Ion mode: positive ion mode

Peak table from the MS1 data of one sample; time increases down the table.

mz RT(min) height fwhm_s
117.961 6.81 9.1e0 4
141.960 6.82 4.4e1 4
143.957 6.83 1.3e1 10
111.516 6.84 8.6e0 8
112.011 6.87 2.8e1 10
111.982 6.89 2.4e1 6
110.017 6.89 1.5e1 5
141.957 6.90 5.6e1 32
145.925 6.90 1.5e1 7
149.023 6.93 9.1e0 3
100.507 6.93 2.0e1 18
115.964 6.94 1.5e1 5
415.140 6.94 1.0e1 6
112.954 6.96 1.9e1 8
111.516 6.96 1.4e1 6
100.502 6.98 1.5e1 4
143.952 6.98 1.2e1 4
112.960 6.99 1.6e1 4
171.988 6.99 1.3e1 2
157.077 7.00 9.6e0 7
115.960 7.02 2.0e1 3
557.160 7.02 1.0e1 4
117.957 7.02 8.1e0 6
184.981 7.03 8.1e0 4
102.009 7.04 1.2e1 4
114.967 7.04 1.1e1 7
130.002 7.04 1.0e1 4
117.932 7.05 1.0e1 5
332.071 7.06 2.0e1 5
145.929 7.08 1.8e1 7
111.518 7.09 1.0e1 9
186.953 7.09 6.2e1 39
128.949 7.13 6.8e1 33
364.126 7.14 6.5e1 4
276.200 7.14 3.6e1 3
195.137 7.14 3.2e1 3
149.127 7.14 1.8e1 4
111.980 7.15 3.0e1 15
352.215 7.15 2.7e1 4
528.145 7.15 2.6e1 3
307.079 7.15 1.7e1 3
163.037 7.15 1.7e1 4
156.967 7.15 1.1e1 5
143.952 7.15 9.1e0 7
365.127 7.16 1.7e1 4
294.196 7.17 1.8e1 6
195.132 7.19 2.0e1 4
186.956 7.21 5.2e1 9
128.950 7.23 6.6e1 5
145.929 7.26 1.5e1 6
112.959 7.27 1.7e1 7
143.957 7.27 1.4e1 3
111.516 7.28 1.2e1 10
258.883 7.30 8.2e0 4
115.962 7.31 1.9e1 4
128.949 7.33 6.3e1 17
186.951 7.35 4.9e1 3
145.924 7.37 1.9e1 5
112.958 7.37 1.4e1 2
111.984 7.37 2.3e1 3
141.960 7.38 4.0e1 5
432.096 7.39 1.6e1 3
110.015 7.41 2.6e1 69
115.962 7.42 2.3e1 5
154.984 7.42 1.6e1 4
184.974 7.42 1.4e1 4
186.954 7.43 5.7e1 7
159.967 7.44 1.3e1 7
100.005 7.46 1.3e1 4
169.972 7.47 1.9e1 4
241.879 7.48 1.5e1 5
117.958 7.48 9.1e0 6
112.013 7.50 3.9e1 19
156.963 7.51 1.5e1 7
157.996 7.51 1.5e1 2
111.979 7.52 2.5e1 17
111.519 7.53 1.0e1 7
113.014 7.55 9.1e0 4
715.389 7.56 2.2e1 3
362.281 7.56 1.7e1 4
126.957 7.56 1.0e1 5
195.131 7.57 6.7e1 10
366.144 7.57 3.9e1 4
133.093 7.57 1.1e1 4
195.134 7.58 6.0e1 5
266.051 7.58 4.3e1 5
149.131 7.58 2.4e1 9
177.123 7.59 1.6e1 5
171.989 7.59 1.2e1 6
112.009 7.59 3.4e1 6
141.956 7.60 4.4e1 9
241.881 7.61 9.1e0 4
112.958 7.62 2.1e1 6
157.999 7.62 1.7e1 6
157.078 7.63 9.1e0 3
296.225 7.64 1.4e1 6
111.515 7.64 1.1e1 11
599.302 7.64 3.1e1 4
100.506 7.64 2.0e1 17
114.968 7.64 1.1e1 3
269.081 7.65 5.3e1 10
186.950 7.65 4.7e1 7
483.219 7.65 3.2e1 4
601.302 7.65 1.4e1 5
482.221 7.66 6.1e1 7
237.144 7.66 3.8e1 8
137.127 7.66 2.3e1 5
198.148 7.66 1.4e1 5
279.086 7.67 6.7e1 10
268.075 7.67 2.2e1 7
121.098 7.67 1.4e1 4
598.304 7.68 4.0e1 6
266.061 7.68 2.0e1 3
105.064 7.68 1.2e1 4
270.092 7.69 1.4e1 5
119.085 7.70 1.8e1 4
269.075 7.73 4.6e1 5
137.130 7.74 1.3e1 4
159.965 7.75 2.0e1 3
303.880 7.75 9.5e0 6
197.149 7.76 3.0e1 4
141.952 7.77 4.2e1 7
182.986 7.77 9.1e0 4
169.971 7.78 1.9e1 7
112.010 7.79 3.0e1 4
111.979 7.79 2.7e1 5
157.080 7.80 8.1e0 4
186.952 7.81 5.5e1 5
114.968 7.81 1.2e1 3
128.949 7.82 6.3e1 26
141.961 7.82 5.2e1 3
111.516 7.83 1.7e1 3
186.956 7.84 5.2e1 4
159.963 7.84 1.8e1 8
117.931 7.84 9.1e0 10
145.921 7.85 1.3e1 4
682.246 7.86 1.1e1 4
115.960 7.87 1.8e1 17
100.503 7.88 1.8e1 10
303.883 7.88 9.7e0 3
186.951 7.89 5.4e1 7
111.978 7.89 2.7e1 3
638.224 7.90 6.2e1 5
602.333 7.90 1.2e1 6
301.244 7.91 4.4e1 5
531.283 7.91 3.8e1 12
568.312 7.92 2.6e1 7
283.234 7.92 2.0e1 8
605.274 7.93 1.3e1 3
299.236 7.93 1.1e1 6
639.223 7.94 2.8e1 10
258.880 7.94 1.1e1 4
551.294 7.96 1.3e1 5
137.980 7.96 1.0e1 4
607.292 7.97 4.1e1 9
171.987 7.97 1.2e1 5
684.230 7.97 8.1e0 4
639.234 7.98 3.6e1 8
283.242 7.99 1.9e1 3
568.300 8.01 1.4e1 3
302.250 8.02 1.2e1 7
299.237 8.02 1.1e1 7
115.963 8.04 2.0e1 8
636.198 8.04 1.4e1 5
680.238 8.04 1.0e1 5
113.009 8.05 1.0e1 4
638.220 8.06 3.5e1 3
547.286 8.06 9.1e0 2
111.980 8.08 2.7e1 14
112.957 8.08 1.6e1 11
110.015 8.09 3.3e1 38
142.957 8.09 9.1e0 8
169.971 8.12 1.9e1 5
154.982 8.12 1.7e1 3
149.015 8.12 1.0e1 4
141.957 8.13 4.1e1 11
159.956 8.13 1.8e1 9
114.961 8.13 9.1e0 6
258.878 8.13 1.2e1 3
143.954 8.16 1.7e1 10
149.026 8.17 9.5e0 5
171.983 8.18 1.4e1 4
139.984 8.20 2.1e1 2
100.506 8.21 2.0e1 19
157.998 8.21 2.0e1 6
102.008 8.23 1.1e1 5
155.975 8.23 8.1e0 4
114.969 8.24 1.5e1 3
145.927 8.25 1.5e1 6
186.955 8.26 6.0e1 48
228.186 8.27 1.7e1 5
169.979 8.27 1.4e1 4
115.960 8.28 2.4e1 5
141.954 8.29 4.0e1 10
111.978 8.31 2.6e1 3
100.504 8.31 2.2e1 10
228.190 8.31 1.8e1 5
117.931 8.32 1.1e1 4
169.975 8.33 1.8e1 5
114.972 8.34 1.4e1 10
